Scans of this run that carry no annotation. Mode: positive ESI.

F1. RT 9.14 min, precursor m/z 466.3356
466.3347 100
155.0162 29
98.9888 5
111.1248 4
463.3198 3

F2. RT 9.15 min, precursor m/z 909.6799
909.6790 100
142.9424 1

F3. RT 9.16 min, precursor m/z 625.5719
622.0497 100
623.0518 35
115.0912 15
540.0244 15
365.3302 10
625.5724 9
383.3396 8
478.0033 6
558.0355 6
366.3203 5
624.0533 5
393.9863 4
476.0110 4
541.0260 3

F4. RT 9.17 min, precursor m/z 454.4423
270.3257 100
138.1333 82
166.1288 67
184.1397 49
408.4346 34
436.4311 25
268.3082 24
271.3289 16
437.4351 15
409.4391 13
167.1318 10
139.1371 8
185.1420 8
85.1037 7

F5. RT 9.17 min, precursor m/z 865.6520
865.6525 100
603.5541 4
604.5534 1
89.0617 1
142.9460 1

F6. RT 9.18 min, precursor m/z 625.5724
622.0499 100
623.0536 34
540.0249 16
115.0908 10
478.0070 7
365.3286 7
624.0556 6
383.3416 6
393.9838 5
558.0345 5
625.5721 5
476.0107 5
366.3177 4
455.9992 3

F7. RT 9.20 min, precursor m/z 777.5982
777.5994 100
184.0809 9
605.5761 1
185.0825 1
774.6657 1

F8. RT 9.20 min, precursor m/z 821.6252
821.6267 100
184.0812 43
185.0850 4
819.7608 1
264.8557 1
817.7285 1
818.7485 1

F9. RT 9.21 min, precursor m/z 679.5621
538.5397 100
536.5242 59
539.5429 37
338.3555 29
339.3586 26
537.5281 22
312.3024 10
540.5481 7
321.3289 7
322.3304 6
520.5292 5
303.3178 4
340.3617 4
294.2896 4

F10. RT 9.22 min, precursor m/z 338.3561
97.1058 100
135.1227 83
83.0896 79
95.0901 71
121.1066 59
338.3559 58
107.0907 54
149.1393 52
100.0804 51
114.0970 49
93.0744 48
97.0695 47
69.0734 45
109.1059 44

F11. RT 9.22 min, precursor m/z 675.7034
338.3559 100
536.5255 41
538.5408 30
321.3293 29
339.3589 25
303.3176 17
537.5291 14
322.3314 7
135.1229 7
97.1056 6
539.5449 6
111.1221 6
149.1388 6
114.0964 5

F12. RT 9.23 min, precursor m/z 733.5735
733.5717 100
184.0800 3
164.9270 1
554.5367 1

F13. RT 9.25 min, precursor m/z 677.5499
536.5253 100
538.5397 60
537.5297 39
539.5438 18
312.3029 9
294.2903 4
270.2899 4
520.5301 3
142.9450 3
540.5455 3
252.2791 3
267.2439 3
264.2794 2
326.3178 2

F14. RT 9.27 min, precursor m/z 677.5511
536.5253 100
538.5391 53
537.5283 41
539.5441 15
312.3041 6
294.2922 5
142.9453 5
267.2439 5
270.2912 4
252.2797 4
264.2797 3
518.5175 3
520.5262 3
95.0900 2

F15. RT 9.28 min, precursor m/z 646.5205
646.5215 100
115.9693 23
213.9415 21
195.9302 17
156.9976 16
236.9582 14
231.9522 10
164.9258 9
184.0800 8
142.9457 8
238.9539 7
254.9703 7
197.9235 6
137.0760 6

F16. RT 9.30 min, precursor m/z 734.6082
554.5366 100
282.2915 65
555.5408 43
572.5479 39
300.3024 29
264.2803 27
536.5266 22
573.5502 15
283.2951 14
265.2653 11
272.2701 10
537.5302 9
556.5434 6
252.2805 6

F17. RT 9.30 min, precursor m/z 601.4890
601.4894 100
599.4922 2
115.9698 2
598.4585 2
597.9075 1
184.0798 1
599.4559 1

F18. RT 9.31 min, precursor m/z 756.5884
756.5897 100
184.0814 23
339.3028 1
502.3567 1
185.0858 1
576.5239 1
121.1075 1
142.9463 1
594.5333 1
86.1002 1
125.0037 1
313.2845 1
367.3312 1

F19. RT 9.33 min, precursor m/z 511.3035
142.9449 100
144.9408 5
160.9572 1
147.1196 1

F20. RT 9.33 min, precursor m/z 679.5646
536.5257 100
538.5406 85
537.5286 39
539.5450 32
326.3180 7
540.5480 6
142.9444 6
312.3039 5
308.3092 4
520.5287 4
266.2947 3
284.3072 3
294.2922 2
518.5121 2

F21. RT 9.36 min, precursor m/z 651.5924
115.0917 100
651.5920 67
395.3439 43
377.3316 39
184.0811 39
507.4632 33
359.3205 24
378.3208 24
264.8581 23
164.9276 20
142.9446 19
508.4636 17
351.3173 17
396.3464 13

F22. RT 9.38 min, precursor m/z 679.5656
536.5267 100
538.5414 85
537.5304 40
539.5452 30
326.3198 8
520.5295 6
540.5495 6
308.3087 5
284.3081 4
312.3033 4
266.2970 3
294.2924 3
518.5157 3
521.5335 3

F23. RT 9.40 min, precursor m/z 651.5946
115.0920 100
651.5932 64
377.3325 55
184.0815 44
395.3439 43
592.5199 31
378.3233 26
264.8580 24
507.4637 20
508.4654 18
164.9281 17
142.9451 16
359.3239 16
371.3406 13

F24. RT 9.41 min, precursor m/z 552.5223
142.9453 100
550.6526 90
280.2757 42
262.2663 13
281.2783 11
263.2493 10
298.2880 6
282.2904 5
296.2708 3
283.2935 3
534.5043 3
298.3590 3
144.9413 3
97.1050 2

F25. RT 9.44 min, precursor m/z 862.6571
264.2795 100
520.5289 58
521.5322 23
265.2829 20
282.2907 15
502.5181 12
844.6461 12
252.2792 9
845.6506 7
503.5216 5
522.5358 4
490.5181 4
283.2940 3
504.5320 3

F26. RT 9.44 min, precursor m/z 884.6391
884.6398 100
264.2781 1

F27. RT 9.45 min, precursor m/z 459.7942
264.2793 100
265.2821 22
339.2191 17
237.0011 11
184.0338 10
97.0337 10
252.2776 10
279.0114 8
218.9879 6
340.2223 6
381.0444 6
176.9743 5
282.2914 5
341.2148 5

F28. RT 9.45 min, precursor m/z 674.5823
536.5244 100
538.5383 27
537.5284 27
494.5118 23
284.3083 13
264.2786 10
495.5172 9
512.5239 7
266.2940 4
228.2415 4
308.3072 4
326.3179 3
302.3190 3
184.0805 3

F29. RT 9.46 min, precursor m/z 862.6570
264.2797 100
520.5291 56
521.5325 22
265.2829 20
282.2909 15
502.5179 12
844.6464 11
252.2792 9
845.6494 6
503.5214 5
490.5174 4
522.5355 4
283.2939 3
504.5315 3

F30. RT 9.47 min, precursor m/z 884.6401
884.6409 100
264.2815 1

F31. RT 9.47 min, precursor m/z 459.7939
264.2805 100
265.2826 27
339.2206 14
282.2921 14
218.9899 11
279.0096 9
252.2798 8
236.9956 8
188.9751 7
200.0317 7
190.9747 6
281.0110 6
176.9770 6
200.9735 6

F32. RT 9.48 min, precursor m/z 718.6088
538.5399 100
556.5502 46
184.0808 41
539.5441 40
282.2907 36
300.3013 35
557.5544 22
264.2794 21
318.3134 20
520.5286 14
256.2735 10
540.5483 8
301.3053 8
283.2942 8

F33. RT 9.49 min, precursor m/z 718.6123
184.0813 100
538.5416 90
282.2909 49
556.5519 45
300.3026 40
539.5443 33
264.2794 26
318.3139 22
557.5563 16
520.5290 13
283.2947 11
301.3065 10
265.2665 9
256.2748 9

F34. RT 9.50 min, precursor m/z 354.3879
354.3880 100
284.3077 29
285.3102 9
116.1131 4
352.2375 2

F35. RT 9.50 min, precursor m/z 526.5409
282.2913 100
300.3032 90
270.2880 51
526.5420 48
283.2946 28
268.2758 15
301.3063 15
310.3243 11
328.3342 11
264.2782 11
271.2968 9
252.2800 9
286.2877 8
523.6286 7

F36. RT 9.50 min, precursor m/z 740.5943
184.0814 100
740.5928 37
308.3087 8
185.0847 6
558.5051 5
337.2888 4
164.9284 4
306.2907 4
339.3016 3
310.3248 3
282.2892 3
402.2538 3
738.5704 3
459.2652 2

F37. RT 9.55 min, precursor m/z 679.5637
538.5406 100
536.5255 89
539.5435 40
537.5298 37
326.3192 15
308.3078 7
520.5322 7
264.2799 6
540.5477 6
266.2957 5
253.2271 5
284.3070 4
327.3220 3
521.5331 3

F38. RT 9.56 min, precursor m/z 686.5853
250.2631 100
264.2798 38
545.4777 34
251.2660 28
546.4803 17
506.5114 16
268.2748 15
306.2931 14
550.5465 12
668.5745 11
530.5187 10
252.2764 9
507.5215 8
238.2631 8

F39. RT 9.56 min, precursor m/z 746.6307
184.0812 100
568.5529 29
586.5634 13
282.2916 12
569.5569 10
605.5743 9
185.0847 8
746.6332 6
310.3234 6
300.3029 6
268.2748 5
550.5411 4
587.5687 4
264.2795 4

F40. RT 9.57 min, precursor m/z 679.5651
538.5399 100
536.5245 83
539.5438 41
537.5279 32
326.3185 15
264.2806 9
540.5455 7
520.5276 6
308.3081 5
284.3079 5
327.3233 4
266.2971 3
253.2273 3
518.5126 2

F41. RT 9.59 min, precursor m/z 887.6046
887.6042 100
264.2801 5
546.5434 3
884.6400 3
885.6433 2
547.5519 1
265.2827 1
528.5334 1
870.6610 1
369.2795 1
282.2924 1

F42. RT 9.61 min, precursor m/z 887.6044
887.6044 100
884.6412 3
264.2790 2
885.6354 2
546.5453 1
184.0806 1
262.2645 1
547.5469 1
528.5412 1
265.2780 1
870.6627 1
283.0295 1

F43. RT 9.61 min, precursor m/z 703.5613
369.2777 100
145.0560 82
383.2944 49
127.0443 34
370.2796 33
387.2885 33
701.5417 30
353.2833 28
560.5229 26
109.0328 25
151.1541 25
401.3061 25
95.0901 25
123.1220 24

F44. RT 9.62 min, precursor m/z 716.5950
264.2795 100
518.5131 29
265.2830 21
252.2788 21
536.5246 16
282.2905 12
519.5165 12
506.5121 9
698.5827 7
520.5273 7
537.5279 7
253.2822 5
184.0809 4
272.2696 4

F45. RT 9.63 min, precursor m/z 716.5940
264.2794 100
518.5131 23
252.2793 21
265.2826 21
536.5240 14
282.2906 12
519.5165 10
506.5126 7
520.5261 6
537.5278 6
698.5828 5
272.2693 4
253.2825 4
184.0809 4

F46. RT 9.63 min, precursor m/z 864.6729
522.5447 100
540.5555 77
523.5477 39
541.5583 31
284.3064 24
302.3172 11
266.2955 9
256.2742 8
524.5516 8
542.5610 5
504.5345 5
285.3099 5
505.5375 2
264.2806 2

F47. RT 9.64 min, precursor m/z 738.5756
738.5765 100
184.0808 4
484.3443 1

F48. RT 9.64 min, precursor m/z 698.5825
264.2791 100
252.2789 21
518.5127 20
265.2835 19
520.5261 10
519.5170 9
282.2900 8
506.5154 7
536.5225 6
698.5848 6
272.2682 5
521.5306 4
656.4844 4
253.2843 4

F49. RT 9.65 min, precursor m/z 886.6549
886.6559 100
884.6419 3
184.0818 1
264.2782 1
546.5453 1

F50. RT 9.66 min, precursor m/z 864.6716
522.5447 100
540.5550 63
523.5479 38
541.5584 24
284.3060 23
302.3170 12
264.2792 11
266.2949 11
256.2733 9
524.5495 8
520.5290 6
285.3096 5
504.5342 5
542.5624 4

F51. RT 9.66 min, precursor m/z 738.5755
738.5774 100
184.0813 19
185.0842 3
735.5380 2
337.2856 2
164.0179 2
558.5085 2
306.2865 1
120.9713 1
339.3135 1
308.3099 1
595.4956 1
736.5248 1
680.4398 1

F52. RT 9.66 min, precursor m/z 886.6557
886.6562 100
884.6416 22
184.0803 6
283.0292 4
305.9923 4
520.5269 3
264.2794 3
369.2728 3
282.2885 2
262.2606 1
521.5311 1
387.2846 1
388.2908 1
725.5641 1

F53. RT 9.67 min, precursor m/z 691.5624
306.2911 100
550.5393 68
264.2792 66
532.5279 35
551.5433 30
307.2948 19
184.0813 18
265.2810 17
533.5341 17
530.5119 16
548.5221 11
531.5176 7
552.5411 6
282.2895 4

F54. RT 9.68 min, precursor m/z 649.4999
649.4995 100
562.4674 16
421.2834 8
563.4668 7
435.2982 6
507.4647 4
348.2622 3
184.0786 3
647.5130 3
128.0381 2
631.4913 2
436.3005 2
587.5009 2
184.8961 2

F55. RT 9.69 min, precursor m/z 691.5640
306.2913 100
550.5393 99
264.2794 95
532.5311 41
551.5427 41
508.5299 38
509.5342 19
530.5112 19
307.2947 19
526.5393 18
265.2820 18
533.5316 16
184.0812 13
270.2883 12

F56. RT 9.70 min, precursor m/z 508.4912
262.2628 100
263.2668 25
280.2729 17
250.2621 7
142.9443 6
228.2411 4
281.2805 3
251.2655 3
505.3656 3
135.1234 2
123.1209 2
264.2745 2
82.0695 2
415.3633 1

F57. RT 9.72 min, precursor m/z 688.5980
508.5263 100
306.2917 55
264.2789 49
509.5310 43
550.5386 39
532.5291 26
526.5405 24
284.3055 22
270.2901 15
530.5134 14
551.5430 14
527.5435 14
242.2575 12
266.2944 11

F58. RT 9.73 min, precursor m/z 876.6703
264.2789 100
534.5435 69
535.5474 29
265.2815 21
282.2900 15
858.6616 15
516.5326 15
859.6638 8
252.2784 7
278.2951 7
517.5369 5
536.5485 5
504.5310 5
250.2617 3

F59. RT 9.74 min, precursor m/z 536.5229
280.2740 100
298.2856 48
282.2888 26
281.2769 23
262.2634 21
264.2781 18
263.2505 16
256.2744 11
252.2780 9
268.2721 9
95.0902 9
518.5098 8
299.2887 8
239.2444 6

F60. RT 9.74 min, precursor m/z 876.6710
264.2791 100
534.5440 66
535.5475 27
265.2825 21
282.2905 15
858.6592 14
516.5333 12
252.2780 9
689.6693 7
859.6610 6
278.2961 6
536.5503 6
517.5369 5
504.5320 3

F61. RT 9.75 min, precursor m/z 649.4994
649.4980 100
562.4661 12
421.2817 11
563.4660 7
647.4696 5
435.3078 5
507.4541 5
422.2874 3
90.9798 3
184.0831 3
631.4888 3
119.0921 2
403.2769 2
403.3733 2

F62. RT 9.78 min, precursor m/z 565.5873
310.3227 100
282.2906 97
327.3493 27
311.3253 23
299.3170 22
283.2949 20
281.3062 20
309.3398 17
565.5870 10
328.3534 7
285.2510 5
300.3193 3
339.3043 3
549.5071 2

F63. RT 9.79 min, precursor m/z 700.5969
264.2787 100
265.2819 20
520.5269 14
282.2897 13
252.2783 10
682.5850 7
502.5161 6
521.5305 6
683.5876 4
283.2933 3
266.2872 2
504.5308 2
503.5198 2
253.2819 2

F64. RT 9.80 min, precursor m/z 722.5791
722.5794 100
184.0805 4
539.5416 2
361.2858 1
538.5374 1
557.5522 1

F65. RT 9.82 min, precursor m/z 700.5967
264.2784 100
265.2820 20
282.2898 13
520.5267 10
252.2781 10
682.5850 5
502.5155 5
521.5314 4
683.5860 3
283.2929 3
504.5311 2
266.2870 2
253.2811 2
490.5151 2

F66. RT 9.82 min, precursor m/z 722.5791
722.5788 100
539.5417 80
538.5376 28
557.5521 20
540.5439 19
284.3049 14
184.0799 13
266.2939 12
285.3084 11
521.5295 8
272.2679 7
267.2972 7
556.5485 6
558.5552 5

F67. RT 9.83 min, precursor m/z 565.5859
282.2897 100
310.3223 97
299.3172 25
311.3254 23
327.3490 23
283.2930 21
309.3381 19
281.3062 18
565.5854 7
313.2851 7
300.3189 5
285.2516 5
311.2688 5
328.3521 5

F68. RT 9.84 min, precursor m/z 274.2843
274.2832 100
256.2729 25
88.0802 8
254.2592 7
106.0881 6
70.0689 6
148.0923 5
230.1480 4
230.2584 4
102.0968 3

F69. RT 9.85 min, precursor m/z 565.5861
282.2898 100
310.3220 100
311.3253 26
283.2933 21
327.3487 21
299.3167 21
281.3055 19
309.3382 16
313.2854 10
311.2693 8
565.5841 7
328.3521 6
300.3199 5
549.5071 3

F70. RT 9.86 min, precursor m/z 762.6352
582.5659 100
282.2896 60
583.5685 46
600.5768 40
300.3013 35
184.0800 32
564.5539 21
264.2784 20
601.5794 19
565.5593 10
283.2932 10
584.5704 9
265.2638 9
301.3046 8

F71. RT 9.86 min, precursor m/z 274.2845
274.2849 100
256.2736 29
88.0793 11
230.1456 8
102.0956 6
106.0902 6
254.2566 5
272.1602 5

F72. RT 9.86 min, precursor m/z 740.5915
740.5911 100
184.0806 41
359.0437 8
299.0726 8
149.0513 7
601.5427 6
598.5371 6
225.0510 6
281.0628 4
308.3055 4
602.5394 4
341.0302 4
300.0722 4
301.0729 4

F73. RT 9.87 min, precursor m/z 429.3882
165.0976 100
177.0980 19
191.1140 18
429.3896 17
163.1175 16
205.1311 16
149.1008 14
166.0999 11
219.1452 11
137.1024 6
175.1167 4
206.1326 4
178.1018 4
201.1357 4

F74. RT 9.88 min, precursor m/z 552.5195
550.6475 100
262.2625 75
250.2619 20
263.2658 16
280.2734 12
251.2674 5
264.2738 3
298.3597 3
504.4964 3
516.4997 3
281.2796 2
282.2870 2
82.0688 2
272.2683 2

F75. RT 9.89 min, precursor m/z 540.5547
282.2895 100
300.2995 71
284.3057 36
540.5530 31
283.2905 20
301.3072 19
524.5239 16
270.2899 14
256.2740 9
285.3076 7
264.2796 7
328.3347 7
286.2855 7
95.0892 6

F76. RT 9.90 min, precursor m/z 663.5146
663.5151 100
576.4812 15
421.2823 9
435.2992 5
577.4818 4
645.5037 4
128.0367 3
184.0814 2
422.2862 2
646.5087 2
436.3018 1
601.5140 1
334.2485 1
558.4683 1

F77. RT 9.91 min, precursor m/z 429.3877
165.0974 100
219.1452 24
163.1174 18
191.1149 17
177.0985 13
149.1030 13
177.1310 11
166.1015 10
179.1105 10
205.1287 10
427.3165 9
429.3833 9
311.3084 8
159.1222 7

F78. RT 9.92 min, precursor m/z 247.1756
124.0916 100
148.0936 24
107.0647 7
165.1225 6

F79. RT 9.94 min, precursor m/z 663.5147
663.5140 100
576.4808 12
421.2819 7
184.0791 7
128.0369 5
645.5016 3
577.4877 3
311.3054 3
435.2988 3
436.2971 2
661.5506 2
522.4794 2
601.5081 2
334.2528 2

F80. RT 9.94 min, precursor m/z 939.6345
939.6328 100
659.3823 3
683.3835 3
777.5762 2
660.3906 1
778.5808 1
684.3809 1
661.3868 1
337.2873 1
685.3990 1
313.2817 1
145.0544 1

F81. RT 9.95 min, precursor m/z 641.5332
237.2293 100
294.2526 73
145.0661 45
266.2573 45
381.2906 38
399.2989 29
312.2638 29
283.2727 22
295.2562 21
238.2329 20
106.0539 19
163.0770 13
308.2701 11
382.2920 10

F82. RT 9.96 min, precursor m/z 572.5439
282.2886 100
554.5319 67
264.2779 41
300.2996 40
555.5344 33
283.2931 25
536.5210 20
265.2643 19
537.5240 10
252.2777 10
272.2689 9
301.3033 9
270.2892 7
556.5394 6

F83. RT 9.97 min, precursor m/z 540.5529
282.2891 100
300.2997 81
284.3027 50
540.5502 36
283.2923 31
522.5407 29
256.2741 25
252.2776 18
285.3060 16
270.2909 14
301.3064 13
264.2773 13
523.5443 13
266.2945 12

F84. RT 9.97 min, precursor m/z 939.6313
939.6324 100
683.3977 6
594.5180 4
659.3844 4
777.5706 3
685.5026 3
340.3004 2
685.4012 2

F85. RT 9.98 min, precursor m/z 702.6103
522.5414 100
523.5447 41
284.3045 37
540.5519 28
256.2722 19
266.2932 18
541.5555 12
302.3155 12
285.3077 8
524.5476 6
504.5296 6
267.2968 4
257.2753 3
303.3186 3

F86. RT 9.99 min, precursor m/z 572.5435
282.2888 100
554.5305 52
264.2775 38
300.3001 34
555.5364 23
283.2926 20
536.5214 19
265.2649 17
252.2777 11
272.2676 9
301.3034 8
270.2903 7
537.5278 6
556.5437 6

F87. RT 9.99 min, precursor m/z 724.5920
724.5921 100
184.0804 1

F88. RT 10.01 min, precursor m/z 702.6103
522.5412 100
284.3048 42
523.5449 39
540.5526 24
266.2933 19
256.2726 18
302.3165 12
541.5552 10
285.3082 9
524.5495 7
504.5323 6
267.2971 4
257.2746 3
505.5346 3

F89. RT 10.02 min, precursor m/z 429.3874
165.0967 100
177.0976 18
205.1298 17
163.1173 16
191.1134 13
429.3859 13
149.1013 13
219.1465 11
166.0999 11
137.1007 7
177.1350 5
175.1173 5
233.1617 5
135.0861 4

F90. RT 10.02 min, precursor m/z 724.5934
724.5927 100
184.0800 5
721.5507 3
722.5514 2
361.2844 1
721.5044 1
685.4559 1
495.3100 1
435.2957 1
299.2706 1
164.0128 1
135.1214 1
564.5292 1

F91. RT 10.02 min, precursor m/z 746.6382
566.5690 100
584.5802 57
567.5726 44
300.3006 35
282.2891 30
585.5831 27
318.3110 21
264.2777 19
184.0801 16
548.5571 12
284.3045 9
568.5773 8
301.3036 8
283.2922 6

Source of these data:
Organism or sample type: Homo sapiens
MS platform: maXis
Run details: treatment: before tooth brushing; extract: methanol; time: time point 1; material: saliva
Study: SEED - Saliva Metabolomics
Tags: SEED, Saliva
